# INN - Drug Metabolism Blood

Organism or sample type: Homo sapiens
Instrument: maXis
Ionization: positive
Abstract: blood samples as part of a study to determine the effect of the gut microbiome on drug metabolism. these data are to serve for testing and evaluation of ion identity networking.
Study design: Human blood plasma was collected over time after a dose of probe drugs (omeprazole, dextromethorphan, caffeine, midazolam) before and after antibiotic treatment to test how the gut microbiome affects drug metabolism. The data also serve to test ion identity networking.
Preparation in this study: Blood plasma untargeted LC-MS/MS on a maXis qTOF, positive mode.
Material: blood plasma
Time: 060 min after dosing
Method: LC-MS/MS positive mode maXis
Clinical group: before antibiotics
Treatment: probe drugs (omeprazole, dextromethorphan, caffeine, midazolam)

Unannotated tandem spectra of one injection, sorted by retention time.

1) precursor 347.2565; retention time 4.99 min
347.260 (1.00)
112.099 (0.13)
304.018 (0.09)
226.018 (0.07)
159.117 (0.06)
278.006 (0.05)

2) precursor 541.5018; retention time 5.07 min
541.500 (1.00)
524.485 (0.23)
503.289 (0.14)
240.169 (0.13)
256.269 (0.12)
370.279 (0.12)
192.080 (0.11)
375.091 (0.11)
370.190 (0.10)
173.123 (0.10)
116.919 (0.09)
267.130 (0.09)
297.063 (0.09)
87.039 (0.09)
282.819 (0.09)
337.169 (0.09)
162.908 (0.08)
189.129 (0.08)
299.237 (0.08)
522.390 (0.08)
137.130 (0.08)
366.204 (0.08)

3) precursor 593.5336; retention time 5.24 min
593.533 (1.00)
575.520 (0.21)
591.381 (0.11)
576.527 (0.10)
591.462 (0.07)
131.091 (0.05)
590.429 (0.05)
341.235 (0.05)
279.233 (0.05)
259.202 (0.05)
535.392 (0.05)
221.225 (0.04)
312.182 (0.04)
342.269 (0.04)
271.238 (0.04)
450.375 (0.04)
359.262 (0.04)
197.104 (0.04)
435.333 (0.04)
151.148 (0.04)
298.118 (0.04)
420.351 (0.04)

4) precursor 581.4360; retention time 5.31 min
581.440 (1.00)
579.409 (0.24)
578.414 (0.13)
519.430 (0.11)
299.182 (0.09)
529.464 (0.09)
579.335 (0.09)
309.206 (0.09)
297.128 (0.08)
404.334 (0.08)
567.400 (0.08)
161.096 (0.08)
437.376 (0.08)
383.332 (0.08)
81.068 (0.07)
331.266 (0.07)
427.273 (0.07)
447.289 (0.07)
414.865 (0.07)
415.351 (0.07)
549.453 (0.06)
566.390 (0.06)

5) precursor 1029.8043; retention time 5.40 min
561.413 (1.00)
562.418 (0.21)
491.371 (0.16)
563.422 (0.12)
492.369 (0.09)
564.433 (0.08)
559.396 (0.06)
403.901 (0.03)

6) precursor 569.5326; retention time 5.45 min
569.532 (1.00)
535.337 (0.12)
331.303 (0.09)
407.315 (0.09)
567.406 (0.09)
251.206 (0.08)
566.427 (0.07)
405.309 (0.07)
533.311 (0.06)
310.334 (0.06)
373.311 (0.06)
177.128 (0.06)
328.337 (0.06)
263.241 (0.05)
299.295 (0.05)
566.578 (0.05)
317.250 (0.05)
515.438 (0.05)
567.333 (0.05)
277.214 (0.05)
265.224 (0.05)
189.006 (0.05)

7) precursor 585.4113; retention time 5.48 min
361.231 (1.00)
585.410 (0.91)
362.236 (0.24)
363.244 (0.07)
339.247 (0.05)
583.390 (0.05)
583.420 (0.05)
299.140 (0.04)

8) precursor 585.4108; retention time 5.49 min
361.232 (1.00)
585.414 (0.72)
362.235 (0.15)
339.243 (0.07)
567.406 (0.04)
363.244 (0.04)
583.356 (0.04)
111.048 (0.03)
583.401 (0.03)

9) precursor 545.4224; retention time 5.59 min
545.419 (1.00)
543.403 (0.55)
121.101 (0.17)
179.180 (0.15)
300.262 (0.12)
201.162 (0.12)
540.829 (0.12)
543.467 (0.12)
299.276 (0.11)
247.177 (0.11)
83.088 (0.11)
99.083 (0.11)
506.432 (0.11)
150.139 (0.11)
507.281 (0.10)
217.100 (0.10)
107.086 (0.09)
499.324 (0.09)
251.201 (0.09)
524.913 (0.09)
223.160 (0.09)
285.210 (0.09)

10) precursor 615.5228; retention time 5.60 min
613.451 (1.00)
299.253 (0.84)
337.230 (0.75)
296.230 (0.64)
474.369 (0.46)
245.221 (0.37)
281.251 (0.36)
492.398 (0.35)
254.147 (0.34)
191.179 (0.31)
295.230 (0.31)
171.101 (0.30)
333.194 (0.30)
83.082 (0.29)
381.291 (0.29)
472.322 (0.27)
613.403 (0.27)
282.242 (0.25)
140.032 (0.25)
385.237 (0.24)
189.157 (0.23)
199.029 (0.23)

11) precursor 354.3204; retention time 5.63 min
331.300 (1.00)
354.317 (0.52)
313.298 (0.24)
332.307 (0.21)
113.078 (0.17)
131.088 (0.16)
349.312 (0.15)
295.279 (0.14)
129.072 (0.13)
147.078 (0.08)
95.013 (0.08)
311.273 (0.08)
200.865 (0.08)
99.063 (0.08)
352.359 (0.07)
343.705 (0.07)
77.006 (0.07)
184.892 (0.07)
102.042 (0.07)
135.081 (0.06)
193.074 (0.06)
247.210 (0.06)

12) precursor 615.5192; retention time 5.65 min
299.262 (1.00)
613.443 (0.93)
337.235 (0.83)
281.242 (0.82)
264.244 (0.70)
335.221 (0.57)
282.246 (0.57)
245.224 (0.54)
475.129 (0.35)
199.169 (0.32)
342.779 (0.32)
599.459 (0.31)
155.113 (0.31)
476.005 (0.29)
317.194 (0.28)
444.042 (0.27)
281.165 (0.25)
577.507 (0.25)
139.113 (0.24)
263.238 (0.24)
361.238 (0.22)
577.336 (0.22)

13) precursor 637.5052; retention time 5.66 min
637.502 (1.00)
635.484 (0.41)
634.472 (0.29)
502.680 (0.10)
339.241 (0.09)
442.400 (0.08)
592.380 (0.06)
135.078 (0.06)
136.040 (0.06)
283.271 (0.06)
613.357 (0.06)
184.974 (0.06)
278.146 (0.06)
443.029 (0.06)
359.048 (0.06)
617.483 (0.05)
284.264 (0.05)
333.191 (0.05)
590.365 (0.05)
628.639 (0.05)
217.208 (0.05)
596.378 (0.05)

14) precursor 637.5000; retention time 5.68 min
637.499 (1.00)
634.481 (0.27)
355.250 (0.20)
635.444 (0.18)
635.393 (0.12)
603.483 (0.09)
243.068 (0.09)
437.191 (0.08)
107.083 (0.08)
557.479 (0.08)
396.108 (0.07)
399.174 (0.07)
357.182 (0.07)
429.157 (0.07)
597.351 (0.07)
559.598 (0.06)
340.155 (0.06)
444.221 (0.06)
617.246 (0.06)
195.096 (0.06)
281.099 (0.06)
359.192 (0.06)

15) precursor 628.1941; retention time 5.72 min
371.102 (1.00)
355.070 (0.88)
372.099 (0.51)
356.077 (0.47)
445.120 (0.39)
359.029 (0.34)
267.000 (0.32)
391.198 (0.32)
223.061 (0.27)
297.085 (0.26)
373.097 (0.26)
285.006 (0.21)
341.014 (0.20)
626.409 (0.19)
625.393 (0.19)
357.057 (0.19)
207.032 (0.18)
225.038 (0.17)
363.167 (0.16)
430.085 (0.16)
429.087 (0.15)
625.334 (0.15)

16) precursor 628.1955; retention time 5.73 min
355.070 (1.00)
223.062 (0.77)
285.009 (0.67)
371.100 (0.66)
331.100 (0.44)
391.198 (0.38)
225.038 (0.32)
356.064 (0.32)
445.123 (0.28)
299.072 (0.26)
359.024 (0.22)
357.065 (0.21)
297.078 (0.20)
429.088 (0.20)
626.402 (0.20)
372.109 (0.20)
207.031 (0.19)
343.101 (0.17)
625.409 (0.16)
281.048 (0.16)
393.195 (0.15)
373.102 (0.15)

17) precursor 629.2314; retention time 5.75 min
331.101 (1.00)
629.234 (0.41)
343.099 (0.26)
332.107 (0.25)
344.101 (0.20)
371.099 (0.13)
372.102 (0.11)
355.081 (0.11)
615.455 (0.10)
223.069 (0.09)
285.005 (0.08)
586.994 (0.08)
101.075 (0.07)
335.222 (0.06)
339.259 (0.06)
445.137 (0.06)
300.073 (0.06)
173.090 (0.06)
297.088 (0.06)
625.451 (0.06)
431.085 (0.06)
585.359 (0.06)

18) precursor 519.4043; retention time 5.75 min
519.402 (1.00)
239.161 (0.99)
303.226 (0.22)
240.165 (0.15)
517.393 (0.13)
321.243 (0.11)
517.311 (0.09)
503.405 (0.09)
265.178 (0.07)
363.168 (0.07)
193.083 (0.06)
110.068 (0.06)
315.230 (0.05)
304.239 (0.05)
87.042 (0.05)
484.345 (0.05)
247.166 (0.05)
278.173 (0.05)
485.368 (0.04)
219.136 (0.04)
405.391 (0.04)
483.341 (0.04)

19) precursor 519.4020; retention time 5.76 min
239.162 (1.00)
519.404 (0.60)
240.162 (0.25)
517.385 (0.24)
303.227 (0.12)
293.207 (0.11)
321.244 (0.08)
389.331 (0.07)
505.425 (0.06)
301.212 (0.06)
245.202 (0.06)
231.127 (0.05)
237.144 (0.05)
517.280 (0.05)
201.154 (0.05)
241.162 (0.05)
299.255 (0.05)
406.304 (0.04)
133.092 (0.04)
504.411 (0.04)
449.385 (0.04)
485.220 (0.04)

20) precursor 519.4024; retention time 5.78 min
519.403 (1.00)
239.160 (0.76)
240.162 (0.13)
517.379 (0.11)
303.228 (0.11)
503.412 (0.04)
321.245 (0.04)
303.181 (0.03)
83.088 (0.03)
197.155 (0.03)
451.302 (0.03)
149.046 (0.03)
239.193 (0.03)
80.947 (0.03)
377.284 (0.03)
253.852 (0.03)
305.896 (0.03)
349.125 (0.03)
500.384 (0.03)
517.334 (0.03)
221.191 (0.03)
461.178 (0.03)

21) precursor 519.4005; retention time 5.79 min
519.406 (1.00)
239.162 (0.65)
303.230 (0.18)
240.168 (0.10)
517.387 (0.08)
304.230 (0.07)
377.270 (0.03)
378.268 (0.03)
257.188 (0.02)
227.199 (0.02)
405.186 (0.02)
444.849 (0.02)
485.398 (0.02)

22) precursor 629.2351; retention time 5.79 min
331.103 (1.00)
629.233 (0.50)
343.105 (0.39)
332.106 (0.22)
344.104 (0.08)
346.009 (0.07)
227.196 (0.07)
299.079 (0.06)
301.122 (0.06)
519.412 (0.06)
221.116 (0.06)
627.390 (0.06)
193.090 (0.06)
243.056 (0.06)
429.223 (0.06)
125.094 (0.05)
317.140 (0.05)
391.315 (0.05)
394.220 (0.05)
338.825 (0.05)
395.180 (0.05)
380.251 (0.05)

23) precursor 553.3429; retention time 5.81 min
550.631 (1.00)
551.634 (0.61)
339.165 (0.17)
185.005 (0.14)
253.106 (0.11)
299.349 (0.10)
338.139 (0.09)
189.012 (0.09)
345.258 (0.09)
211.168 (0.08)
333.276 (0.08)
187.003 (0.08)
219.033 (0.07)
371.213 (0.07)
193.080 (0.07)
335.160 (0.07)
533.479 (0.07)
263.129 (0.07)
337.153 (0.07)
510.314 (0.07)
551.384 (0.07)
142.093 (0.07)

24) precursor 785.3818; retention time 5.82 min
617.474 (1.00)
619.486 (0.52)
618.478 (0.43)
184.072 (0.31)
783.171 (0.24)
339.251 (0.14)
620.509 (0.09)
457.271 (0.08)
471.375 (0.07)
577.933 (0.07)
643.524 (0.07)
783.560 (0.07)
454.218 (0.07)
389.971 (0.07)
194.993 (0.06)
338.246 (0.06)
710.340 (0.06)
718.099 (0.06)
782.363 (0.06)
233.910 (0.06)
587.569 (0.06)
648.652 (0.06)

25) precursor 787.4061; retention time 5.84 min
617.472 (1.00)
619.488 (0.92)
620.496 (0.75)
618.478 (0.61)
184.073 (0.57)
339.249 (0.14)
619.372 (0.13)
604.200 (0.13)
756.276 (0.13)
624.645 (0.12)
573.846 (0.11)
562.964 (0.11)
621.487 (0.11)
503.373 (0.11)
636.417 (0.10)
647.551 (0.10)
203.014 (0.09)
352.195 (0.09)
365.082 (0.09)
674.012 (0.09)
409.119 (0.08)
433.016 (0.08)

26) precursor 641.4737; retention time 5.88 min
641.468 (1.00)
361.232 (0.77)
639.455 (0.46)
171.013 (0.21)
362.243 (0.17)
623.470 (0.15)
587.451 (0.14)
82.072 (0.13)
363.243 (0.11)
536.310 (0.11)
360.917 (0.11)
604.250 (0.11)
310.317 (0.10)
216.066 (0.10)
603.491 (0.10)
377.190 (0.10)
308.817 (0.09)
601.324 (0.09)
615.346 (0.09)
639.408 (0.09)
359.210 (0.09)
458.399 (0.09)

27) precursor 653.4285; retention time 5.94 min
391.200 (1.00)
393.192 (0.38)
373.190 (0.34)
653.431 (0.33)
392.201 (0.21)
374.195 (0.12)
389.183 (0.12)
395.189 (0.09)
375.190 (0.07)
299.244 (0.07)
371.175 (0.07)
394.190 (0.07)
281.245 (0.06)
372.182 (0.06)
283.892 (0.05)
271.073 (0.05)
158.993 (0.05)
650.196 (0.04)
271.099 (0.04)
191.001 (0.04)
651.423 (0.04)
188.999 (0.04)

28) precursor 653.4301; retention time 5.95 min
391.198 (1.00)
393.195 (0.40)
392.201 (0.26)
653.430 (0.26)
373.189 (0.19)
389.184 (0.18)
394.197 (0.17)
281.249 (0.11)
619.429 (0.08)
299.258 (0.08)
375.184 (0.07)
372.167 (0.06)
315.111 (0.06)
376.186 (0.05)
618.417 (0.05)
371.167 (0.05)
388.206 (0.05)
386.226 (0.05)
377.171 (0.04)
205.001 (0.04)
390.190 (0.04)
231.015 (0.04)

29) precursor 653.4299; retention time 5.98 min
391.198 (1.00)
653.427 (0.67)
373.188 (0.43)
393.192 (0.34)
392.206 (0.26)
371.171 (0.18)
375.187 (0.13)
394.196 (0.09)
389.184 (0.08)
201.043 (0.07)
263.231 (0.07)
393.113 (0.06)
299.260 (0.06)
374.200 (0.06)
414.189 (0.06)
267.116 (0.05)
281.257 (0.05)
376.171 (0.05)
588.256 (0.05)
593.370 (0.05)
292.052 (0.04)
517.397 (0.04)

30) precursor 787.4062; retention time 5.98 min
619.492 (1.00)
620.498 (0.35)
184.074 (0.17)
621.491 (0.11)
339.248 (0.10)
663.458 (0.07)
617.480 (0.05)
618.485 (0.04)
485.349 (0.03)
341.254 (0.03)
739.454 (0.03)
386.942 (0.03)

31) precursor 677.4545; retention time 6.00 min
641.479 (1.00)
361.233 (0.70)
642.482 (0.59)
362.244 (0.13)
292.866 (0.08)
575.374 (0.07)
643.498 (0.07)
445.372 (0.07)
278.014 (0.07)
299.186 (0.07)
516.662 (0.07)
295.049 (0.07)
359.211 (0.07)
614.468 (0.07)
675.519 (0.07)
163.107 (0.06)
520.354 (0.06)
393.153 (0.06)
523.442 (0.06)
643.414 (0.06)
675.458 (0.06)
579.251 (0.06)

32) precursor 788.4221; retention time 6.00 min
619.491 (1.00)
620.492 (0.41)
184.073 (0.29)
339.252 (0.10)
618.475 (0.07)
617.466 (0.07)
452.167 (0.05)
621.492 (0.04)
340.256 (0.04)
397.811 (0.04)
296.794 (0.04)
573.703 (0.04)
457.364 (0.04)
601.477 (0.04)
353.271 (0.03)
386.245 (0.03)
512.946 (0.03)
219.169 (0.03)
742.354 (0.03)
758.031 (0.03)
439.354 (0.03)
685.467 (0.03)

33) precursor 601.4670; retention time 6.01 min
601.470 (1.00)
599.465 (0.53)
300.263 (0.30)
263.236 (0.19)
282.209 (0.17)
179.003 (0.13)
580.508 (0.13)
598.445 (0.13)
598.887 (0.13)
175.148 (0.13)
398.025 (0.13)
154.137 (0.12)
282.250 (0.12)
313.032 (0.12)
277.882 (0.12)
321.237 (0.11)
408.377 (0.11)
532.743 (0.11)
564.315 (0.11)
564.375 (0.11)
599.388 (0.11)
563.372 (0.11)

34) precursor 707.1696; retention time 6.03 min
707.173 (1.00)
301.059 (0.07)
431.092 (0.06)
373.095 (0.05)
372.098 (0.04)
447.121 (0.04)
357.063 (0.03)
432.107 (0.03)
267.000 (0.03)
282.051 (0.03)
619.526 (0.03)
361.022 (0.02)
391.115 (0.02)
299.057 (0.02)
281.045 (0.02)
601.986 (0.02)
270.071 (0.02)
495.757 (0.02)
675.396 (0.02)
227.030 (0.02)
297.080 (0.02)
448.126 (0.02)

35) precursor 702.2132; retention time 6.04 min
371.100 (1.00)
372.106 (0.45)
445.121 (0.41)
355.071 (0.39)
356.068 (0.31)
207.029 (0.25)
663.452 (0.24)
641.475 (0.22)
299.065 (0.22)
664.454 (0.22)
341.023 (0.21)
373.102 (0.19)
431.090 (0.16)
357.066 (0.16)
429.086 (0.16)
281.048 (0.13)
297.083 (0.13)
665.448 (0.12)
446.118 (0.12)
225.044 (0.11)
223.062 (0.10)
666.482 (0.10)

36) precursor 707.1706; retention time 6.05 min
707.169 (1.00)
373.101 (0.08)
357.072 (0.07)
447.120 (0.06)
356.072 (0.05)
361.044 (0.04)
431.082 (0.04)
160.922 (0.04)
223.062 (0.04)
371.099 (0.04)
372.106 (0.04)
521.139 (0.03)
675.407 (0.03)
360.032 (0.03)
430.085 (0.03)
297.078 (0.03)
251.966 (0.02)
704.884 (0.02)
268.977 (0.02)
412.859 (0.02)
432.083 (0.02)
660.176 (0.02)

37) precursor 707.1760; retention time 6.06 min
707.169 (1.00)
357.064 (0.07)
355.067 (0.07)
381.293 (0.07)
371.106 (0.06)
431.095 (0.05)
373.108 (0.05)
429.083 (0.04)
299.066 (0.04)
285.005 (0.04)
447.103 (0.03)
505.670 (0.03)
307.875 (0.03)
363.291 (0.03)
651.441 (0.03)
352.790 (0.03)
224.065 (0.03)
189.089 (0.03)
315.052 (0.03)
646.422 (0.03)
397.326 (0.03)
620.490 (0.03)

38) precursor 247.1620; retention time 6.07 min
124.085 (1.00)
189.108 (0.11)
206.134 (0.07)
240.866 (0.06)
148.088 (0.06)
80.950 (0.06)
223.859 (0.06)
194.866 (0.05)
165.111 (0.05)

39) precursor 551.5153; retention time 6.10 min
549.319 (1.00)
535.526 (0.92)
466.970 (0.85)
281.286 (0.72)
295.271 (0.52)
549.444 (0.52)
147.120 (0.51)
124.934 (0.49)
381.292 (0.49)
298.347 (0.48)
299.307 (0.46)
299.199 (0.45)
344.965 (0.45)
342.778 (0.42)
506.440 (0.42)
297.336 (0.41)
499.427 (0.41)
270.978 (0.39)
296.254 (0.39)
485.783 (0.39)
158.988 (0.38)
379.405 (0.38)

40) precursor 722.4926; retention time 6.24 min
685.436 (1.00)
686.440 (0.31)
663.451 (0.25)
607.401 (0.14)
664.460 (0.06)
495.261 (0.05)
476.249 (0.04)
551.336 (0.04)
467.471 (0.04)
608.364 (0.04)
546.665 (0.04)
539.352 (0.03)
674.756 (0.03)
361.241 (0.03)
447.729 (0.03)

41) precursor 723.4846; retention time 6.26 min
685.434 (1.00)
686.441 (0.37)
663.450 (0.18)
607.393 (0.10)
551.326 (0.08)
664.456 (0.07)
685.569 (0.04)
608.402 (0.03)

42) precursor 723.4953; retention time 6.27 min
685.436 (1.00)
686.439 (0.31)
663.455 (0.10)
687.454 (0.06)
607.390 (0.05)
664.447 (0.05)
439.201 (0.04)
552.330 (0.04)
495.264 (0.03)

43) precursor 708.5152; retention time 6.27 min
663.455 (1.00)
607.390 (0.40)
708.517 (0.33)
551.327 (0.30)
664.454 (0.23)
608.394 (0.19)
495.265 (0.18)
566.764 (0.12)
439.203 (0.11)
97.090 (0.11)
496.253 (0.10)
706.492 (0.10)
665.459 (0.10)
250.792 (0.09)
282.937 (0.09)
221.242 (0.09)
668.791 (0.09)
327.079 (0.08)
534.639 (0.08)
619.430 (0.08)
705.442 (0.08)
360.165 (0.08)

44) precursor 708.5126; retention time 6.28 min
663.449 (1.00)
664.456 (0.52)
551.323 (0.41)
607.393 (0.36)
608.397 (0.31)
552.330 (0.22)
190.899 (0.18)
665.466 (0.15)
495.261 (0.15)
708.503 (0.15)
664.501 (0.14)
437.482 (0.13)
496.251 (0.13)
605.615 (0.13)
342.784 (0.12)
629.445 (0.12)
659.673 (0.12)
705.370 (0.12)
233.070 (0.11)
135.958 (0.11)
154.982 (0.11)
316.985 (0.10)

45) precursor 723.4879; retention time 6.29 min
685.436 (1.00)
686.439 (0.32)
663.455 (0.13)
551.322 (0.07)
607.393 (0.07)
664.455 (0.06)
495.266 (0.05)
687.440 (0.05)
552.331 (0.03)

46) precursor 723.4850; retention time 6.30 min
685.434 (1.00)
686.438 (0.30)
663.456 (0.17)
664.458 (0.09)
687.445 (0.06)
495.263 (0.04)
607.393 (0.04)
551.332 (0.03)

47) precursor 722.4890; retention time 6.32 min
685.437 (1.00)
663.454 (0.31)
686.443 (0.30)
664.454 (0.17)
607.391 (0.11)
665.464 (0.07)
495.266 (0.06)
551.326 (0.06)
608.393 (0.05)

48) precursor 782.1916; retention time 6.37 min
782.186 (1.00)
372.105 (0.17)
779.449 (0.14)
264.273 (0.12)
375.730 (0.12)
124.067 (0.10)
749.675 (0.10)
440.878 (0.10)
161.019 (0.10)
410.945 (0.10)
663.455 (0.10)
436.092 (0.09)
124.090 (0.09)
302.812 (0.09)
304.910 (0.09)
342.777 (0.09)
371.094 (0.09)
778.593 (0.09)
203.028 (0.08)
359.027 (0.08)
779.582 (0.08)
346.241 (0.08)

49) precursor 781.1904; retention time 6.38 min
781.188 (1.00)
372.100 (0.15)
356.071 (0.07)
355.065 (0.06)
373.100 (0.05)
299.060 (0.05)
357.064 (0.04)
431.086 (0.04)
430.088 (0.03)
184.077 (0.03)
343.020 (0.03)
446.123 (0.03)
115.967 (0.03)
359.043 (0.03)
374.094 (0.03)
448.131 (0.03)
432.097 (0.02)
371.094 (0.02)
337.998 (0.02)
534.790 (0.02)
592.375 (0.02)
506.118 (0.02)

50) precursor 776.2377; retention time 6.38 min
371.103 (1.00)
223.063 (0.69)
355.069 (0.61)
429.091 (0.50)
299.061 (0.38)
445.122 (0.38)
372.103 (0.30)
298.087 (0.25)
281.052 (0.24)
446.137 (0.24)
357.067 (0.23)
266.995 (0.22)
224.067 (0.20)
776.246 (0.20)
373.089 (0.18)
167.055 (0.18)
297.082 (0.18)
503.115 (0.17)
283.031 (0.17)
356.070 (0.17)
429.050 (0.14)
559.514 (0.14)

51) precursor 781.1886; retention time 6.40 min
781.188 (1.00)
355.071 (0.08)
371.103 (0.08)
299.065 (0.05)
223.062 (0.05)
376.109 (0.05)
373.106 (0.04)
447.104 (0.04)
430.093 (0.03)
446.129 (0.03)
357.057 (0.03)
283.048 (0.03)
361.032 (0.03)
372.102 (0.03)
124.088 (0.03)
300.066 (0.03)
778.232 (0.03)
374.107 (0.03)
301.057 (0.02)
683.559 (0.02)
266.993 (0.02)
356.051 (0.02)

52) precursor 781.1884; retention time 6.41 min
781.187 (1.00)
371.103 (0.17)
357.066 (0.12)
299.064 (0.12)
372.106 (0.09)
266.997 (0.07)
356.072 (0.07)
281.044 (0.07)
505.116 (0.07)
778.239 (0.07)
506.101 (0.07)
374.101 (0.06)
301.059 (0.06)
429.084 (0.06)
355.070 (0.06)
396.923 (0.06)
223.060 (0.05)
373.104 (0.05)
302.060 (0.05)
327.924 (0.05)
507.333 (0.05)
715.850 (0.05)

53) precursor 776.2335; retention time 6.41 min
355.069 (1.00)
371.101 (0.79)
223.063 (0.62)
447.118 (0.50)
445.119 (0.36)
356.074 (0.36)
281.051 (0.34)
429.094 (0.29)
372.094 (0.29)
297.081 (0.23)
282.063 (0.19)
285.009 (0.17)
300.062 (0.17)
359.022 (0.16)
373.100 (0.16)
518.916 (0.16)
266.989 (0.15)
299.062 (0.15)
389.112 (0.13)
326.732 (0.13)
712.677 (0.13)
773.336 (0.13)

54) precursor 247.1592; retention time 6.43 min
124.086 (1.00)
165.111 (0.11)
125.085 (0.10)
207.145 (0.07)
132.963 (0.05)
206.098 (0.05)
237.872 (0.05)
206.138 (0.04)
241.870 (0.03)

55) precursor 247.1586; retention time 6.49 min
124.087 (1.00)
125.089 (0.19)
80.948 (0.12)
148.088 (0.10)
149.084 (0.06)
163.962 (0.06)
87.055 (0.06)
232.872 (0.06)
177.991 (0.06)
165.108 (0.05)
228.231 (0.03)

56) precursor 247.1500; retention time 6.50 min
124.086 (1.00)
80.946 (0.18)
206.140 (0.10)
125.091 (0.08)
153.978 (0.05)
181.975 (0.05)
217.859 (0.05)

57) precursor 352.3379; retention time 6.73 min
329.323 (1.00)
75.025 (0.28)
231.220 (0.26)
330.322 (0.20)
232.220 (0.15)
302.284 (0.15)
129.108 (0.12)
344.355 (0.12)
231.194 (0.11)
319.946 (0.11)
235.047 (0.11)
91.037 (0.10)
315.188 (0.10)
190.169 (0.10)
265.135 (0.10)
80.944 (0.09)
329.277 (0.09)
83.083 (0.09)
125.134 (0.09)
217.206 (0.08)
201.863 (0.08)
197.030 (0.08)

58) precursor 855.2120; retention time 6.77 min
855.206 (1.00)
373.097 (0.41)
355.073 (0.33)
357.064 (0.27)
374.089 (0.26)
372.098 (0.22)
371.098 (0.20)
358.066 (0.18)
431.117 (0.18)
167.054 (0.15)
446.123 (0.15)
391.958 (0.15)
266.017 (0.13)
312.146 (0.13)
275.105 (0.12)
852.903 (0.11)
421.678 (0.11)
371.996 (0.11)
647.258 (0.11)
201.052 (0.10)
212.006 (0.10)
338.772 (0.10)

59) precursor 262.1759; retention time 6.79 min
262.180 (1.00)
80.948 (0.11)
90.977 (0.06)
82.943 (0.05)
243.875 (0.04)
173.015 (0.03)
133.991 (0.03)
219.094 (0.02)
245.141 (0.02)
138.100 (0.02)
249.889 (0.02)
200.018 (0.02)
220.860 (0.02)
252.911 (0.02)
237.998 (0.02)
200.855 (0.02)
233.910 (0.02)
96.933 (0.02)
87.045 (0.02)
220.116 (0.02)
249.178 (0.02)
251.900 (0.02)

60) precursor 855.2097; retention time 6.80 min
855.205 (1.00)
356.067 (0.22)
371.097 (0.20)
357.067 (0.20)
372.095 (0.18)
373.105 (0.18)
299.066 (0.17)
445.122 (0.14)
355.070 (0.13)
446.132 (0.11)
352.803 (0.11)
447.117 (0.10)
478.180 (0.08)
360.030 (0.07)
301.144 (0.07)
499.655 (0.07)
355.102 (0.07)
355.033 (0.06)
773.482 (0.06)
325.313 (0.06)
267.002 (0.06)
344.023 (0.06)

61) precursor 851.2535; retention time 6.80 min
355.069 (1.00)
299.059 (0.76)
223.063 (0.67)
371.102 (0.67)
373.095 (0.55)
429.088 (0.48)
372.102 (0.46)
357.061 (0.33)
281.049 (0.32)
431.077 (0.29)
446.115 (0.23)
285.006 (0.21)
341.026 (0.21)
303.916 (0.21)
359.025 (0.21)
374.099 (0.20)
265.018 (0.20)
300.069 (0.19)
430.095 (0.17)
396.734 (0.17)
332.013 (0.16)
399.977 (0.16)

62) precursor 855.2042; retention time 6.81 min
855.211 (1.00)
372.106 (0.16)
357.063 (0.14)
371.104 (0.13)
356.071 (0.11)
375.096 (0.10)
447.118 (0.09)
300.069 (0.08)
446.129 (0.08)
297.081 (0.08)
851.567 (0.07)
198.126 (0.06)
343.037 (0.06)
454.905 (0.06)
638.861 (0.06)
806.878 (0.06)
188.003 (0.06)
445.129 (0.06)
541.711 (0.06)
841.320 (0.06)
301.064 (0.06)
444.123 (0.06)

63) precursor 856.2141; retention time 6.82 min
856.204 (1.00)
359.027 (0.24)
783.895 (0.19)
521.093 (0.18)
371.104 (0.14)
431.023 (0.14)
410.760 (0.14)
356.064 (0.13)
834.615 (0.13)
445.121 (0.13)
707.825 (0.13)
167.140 (0.13)
359.065 (0.13)
563.417 (0.13)
180.895 (0.12)
223.065 (0.12)
468.914 (0.12)
522.676 (0.12)
854.265 (0.12)
852.611 (0.12)
404.787 (0.11)
516.813 (0.11)
